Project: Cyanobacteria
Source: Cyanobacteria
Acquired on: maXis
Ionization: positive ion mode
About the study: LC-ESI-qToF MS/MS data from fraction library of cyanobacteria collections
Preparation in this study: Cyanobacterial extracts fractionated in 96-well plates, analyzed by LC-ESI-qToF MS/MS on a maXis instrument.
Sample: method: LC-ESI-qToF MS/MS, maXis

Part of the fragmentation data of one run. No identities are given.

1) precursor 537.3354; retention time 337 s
m/z (Th)	127.0244	146.8580	254.1258	271.1292	273.1442	282.0616	286.1237	287.1383	288.9415	289.1426	290.1593	291.1140	291.1623	323.2056	359.1778	519.5095	528.5108	537.3386
relative abundance	4	3	4	6	10	4	4	7	4	7	5	4	6	3	3	4	3	100

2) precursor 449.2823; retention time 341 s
m/z (Th)	69.9440	111.1238	121.1040	128.0515	135.0978	149.1289	208.1378	208.9298	234.0598	293.1840	333.1595	337.1453	337.1745	347.1913	369.1046	433.2536	447.2117	449.2856
relative abundance	9	8	9	9	9	8	8	7	8	9	8	8	8	8	8	9	8	100

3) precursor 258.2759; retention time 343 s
m/z (Th)	119.0833	157.0594	157.0999	170.0632	170.9467	172.0826	207.1687	209.0508	212.0686	217.1568	219.0999	220.0543	235.0170	240.2654	256.1552	256.2669	256.2977	258.2778
relative abundance	6	11	7	4	4	4	4	4	4	9	4	4	4	7	4	10	9	100

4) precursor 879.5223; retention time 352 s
m/z (Th)	200.0824	245.0652	270.0597	288.1981	321.1021	335.1243	359.1443	377.1355	387.1765	421.2264	435.2281	448.1897	541.2325	625.2287	629.2859	791.0657	877.3708	879.5284
relative abundance	7	7	7	7	8	7	7	7	6	8	7	6	8	7	7	7	6	100

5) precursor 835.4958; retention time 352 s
m/z (Th)	187.0368	214.1080	226.9567	230.0583	277.0707	277.1966	307.1233	327.0600	331.1469	359.1556	419.0318	479.2907	539.2944	615.2122	639.2196	690.8605	807.9966	835.5034
relative abundance	9	10	10	10	9	8	9	8	8	10	9	8	9	8	10	9	10	100

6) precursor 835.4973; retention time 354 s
m/z (Th)	145.0645	154.9990	175.1116	207.1043	215.0700	295.1485	301.0758	301.1207	314.9975	336.9593	388.2188	389.1173	500.8863	555.2740	601.2585	671.2652	741.7023	835.5003
relative abundance	7	6	7	6	7	6	6	6	6	6	7	6	7	9	6	6	6	100

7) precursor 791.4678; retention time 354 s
m/z (Th)	158.9761	161.0252	219.0782	281.9717	299.1245	345.1292	366.0754	367.1538	393.1831	403.3303	449.0749	465.0678	521.2775	559.2421	582.1997	693.3107	726.3143	791.4699
relative abundance	8	8	10	9	8	10	9	8	8	10	8	8	9	8	8	8	8	100

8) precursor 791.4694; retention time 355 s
m/z (Th)	110.9750	132.0869	149.0974	152.9887	236.1044	259.1762	264.1725	293.9974	297.2515	310.0684	423.2218	437.2506	450.1931	458.5160	764.3160	773.3769	789.6443	791.4758
relative abundance	5	8	5	4	4	4	7	5	4	4	5	5	5	4	5	4	7	100

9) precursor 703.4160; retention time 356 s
m/z (Th)	107.9642	120.0944	150.0637	153.0601	227.1065	247.1255	249.0690	255.1295	273.1623	315.1967	336.0574	342.1446	381.2198	439.2520	457.1745	658.2117	701.1837	703.4232
relative abundance	10	10	9	11	9	9	10	11	9	10	9	9	11	11	9	9	12	100

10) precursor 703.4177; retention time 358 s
m/z (Th)	176.0398	233.1080	237.0473	251.1969	289.1253	290.1407	295.1623	322.0907	345.1515	352.0702	356.1297	379.0743	402.0604	558.5082	663.2817	701.1605	701.3146	703.4214
relative abundance	7	7	6	7	7	6	7	6	7	10	6	6	8	7	6	10	7	100

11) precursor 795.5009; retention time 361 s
m/z (Th)	120.0630	133.1046	165.0350	203.1144	229.0664	237.1117	270.1252	297.1017	315.1945	317.1064	358.0779	388.8781	401.2390	408.1942	422.1829	504.0763	792.4772	795.5056
relative abundance	10	8	8	10	12	9	9	8	13	9	9	8	9	8	9	8	8	100

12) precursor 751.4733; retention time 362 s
m/z (Th)	128.0607	139.1106	163.1129	179.1082	186.1027	187.0460	211.0642	265.0500	265.0856	269.0697	309.0846	318.8629	329.1653	332.1618	351.0739	471.2774	661.7093	751.4778
relative abundance	11	11	11	11	11	10	11	10	11	10	10	11	10	10	10	12	10	100

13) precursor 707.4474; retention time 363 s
m/z (Th)	95.0560	125.0606	128.9947	135.0379	186.0131	198.1588	211.0642	223.1354	263.1612	315.2025	318.0319	334.9204	393.3057	447.0320	571.1461	604.1854	629.5857	707.4526
relative abundance	10	9	9	9	9	9	10	11	12	10	11	10	9	11	9	9	9	100

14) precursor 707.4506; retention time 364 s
m/z (Th)	163.0748	167.0918	199.1490	217.1738	233.1538	237.0321	237.1546	315.1885	323.1132	339.1660	347.0918	415.1425	419.1910	445.1869	498.6799	507.3076	581.1923	707.4509
relative abundance	10	6	6	6	6	6	7	6	6	6	6	6	13	7	6	7	6	100

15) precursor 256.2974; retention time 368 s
m/z (Th)	59.0490	140.1453	157.0599	163.0214	167.1072	168.1198	168.8250	169.0992	172.0649	191.0660	199.1434	201.1226	219.1048	227.1337	244.1409	246.1288	254.1231	256.2985
relative abundance	5	6	5	8	5	5	7	5	6	6	6	5	5	6	6	6	5	100

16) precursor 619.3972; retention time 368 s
m/z (Th)	111.0674	155.0685	160.0822	179.0703	226.1451	233.0717	256.1406	259.1155	272.1406	273.1461	283.0423	302.1509	315.1934	350.1797	359.1445	536.2717	617.2012	619.4026
relative abundance	9	9	11	9	10	9	10	9	15	9	10	11	15	11	11	9	11	100

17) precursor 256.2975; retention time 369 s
m/z (Th)	95.0832	107.0852	113.0646	137.0341	159.1042	162.1004	164.1261	186.1027	194.0731	195.1364	197.9699	199.1116	215.1385	220.0928	222.0932	229.1056	239.1767	256.3001
relative abundance	5	3	4	4	4	3	4	4	3	4	5	4	4	4	4	4	3	100

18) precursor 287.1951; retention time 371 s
m/z (Th)	135.1235	136.0829	141.0633	145.1006	163.0291	179.0816	187.0460	202.1512	203.1116	209.1085	219.1726	235.9609	241.1586	271.1762	278.1353	285.1720	285.3102	287.1952
relative abundance	8	6	10	8	7	7	7	7	7	8	8	7	8	7	8	13	7	100

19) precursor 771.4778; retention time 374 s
m/z (Th)	111.0465	122.0347	147.0755	187.0570	190.1014	199.1069	204.1425	241.0877	257.1429	272.1374	305.1230	315.1144	409.1027	475.1524	479.2446	482.1406	703.2666	771.4869
relative abundance	9	9	9	10	12	9	10	12	9	11	9	10	14	9	13	9	10	100

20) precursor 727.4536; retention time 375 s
m/z (Th)	143.0535	153.0899	165.1253	181.1221	197.0874	204.0402	212.1123	226.9479	256.2023	259.0923	315.1953	440.2501	499.0090	513.2914	519.1877	549.9443	713.5957	727.4601
relative abundance	8	8	8	10	8	8	8	9	8	8	18	7	7	7	8	7	7	100

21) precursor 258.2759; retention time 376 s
m/z (Th)	105.8982	121.0868	131.0394	167.0642	169.0993	175.0696	176.1536	199.0929	199.1511	205.0848	218.9724	224.0432	240.2603	243.1997	255.1299	256.2633	256.2979	258.2785
relative abundance	6	6	6	7	8	6	6	7	7	6	6	6	6	6	6	6	63	100

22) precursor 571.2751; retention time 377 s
m/z (Th)	84.0515	105.0724	123.0326	189.1313	235.0753	240.8591	271.1212	285.0808	287.1959	293.1709	299.1950	306.1529	320.2293	440.2125	458.0565	493.1669	545.4623	571.2819
relative abundance	9	9	9	11	9	9	10	9	11	12	100	9	9	9	9	10	9	10

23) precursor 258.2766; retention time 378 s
m/z (Th)	97.9888	107.0894	128.1238	135.9832	139.1107	169.0217	191.1183	192.1153	199.1491	210.1113	219.0284	219.1757	229.1147	230.0163	231.0346	232.9290	256.2990	258.2786
relative abundance	4	4	5	6	4	5	5	4	5	5	5	4	5	5	4	4	18	100

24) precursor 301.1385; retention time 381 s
m/z (Th)	299.1976	301.1403
relative abundance	100	100

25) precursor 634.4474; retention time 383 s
m/z (Th)	146.0706	181.9989	193.1288	219.0812	239.0954	254.1228	256.1404	277.0939	291.2672	292.1612	320.0989	367.8521	369.0630	371.2340	430.9127	577.2405	631.3345	634.4424
relative abundance	29	29	33	31	31	38	34	35	31	52	36	29	32	29	34	29	45	100

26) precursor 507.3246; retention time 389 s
m/z (Th)	105.0764	127.0379	137.0573	155.0945	172.1091	215.1371	243.1224	250.1198	254.0848	255.1361	275.1592	309.1440	352.0626	381.1843	421.2125	457.2172	505.2718	507.3272
relative abundance	1	2	2	1	1	1	1	1	1	2	1	1	2	2	2	1	11	100

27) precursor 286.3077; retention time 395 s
m/z (Th)	106.9986	144.1049	155.1229	179.0442	190.9555	205.1558	208.9818	211.2434	213.0812	223.0907	235.1818	243.2118	245.1461	257.1745	268.2954	284.2981	284.3271	286.3104
relative abundance	3	3	3	3	3	5	3	3	3	3	3	3	3	3	5	3	4	100

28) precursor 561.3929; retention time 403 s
m/z (Th)	107.0861	133.0632	151.1164	161.0984	194.0342	212.1150	229.0572	270.3279	271.1269	325.1911	328.1298	349.8034	391.1575	479.1731	528.4974	546.2212	559.3488	561.3923
relative abundance	13	6	7	9	7	7	7	8	7	7	7	7	7	7	7	7	7	100

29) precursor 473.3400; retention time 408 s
m/z (Th)	109.1045	159.1141	165.0949	201.1676	223.1352	235.1648	243.1032	265.1146	273.1722	287.1415	295.0869	398.7192	399.1803	404.6703	424.2173	440.7048	465.7032	473.3450
relative abundance	5	4	6	4	5	5	4	4	5	5	4	4	5	5	5	4	4	100

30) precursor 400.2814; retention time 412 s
m/z (Th)	55.9109	105.0641	155.0089	213.0608	217.1148	221.0295	241.1862	258.1999	271.0940	287.0774	296.3371	299.3378	311.1732	331.2083	348.1711	355.0636	363.2137	400.2847
relative abundance	10	7	7	7	7	8	8	8	7	8	8	7	8	7	7	8	7	100
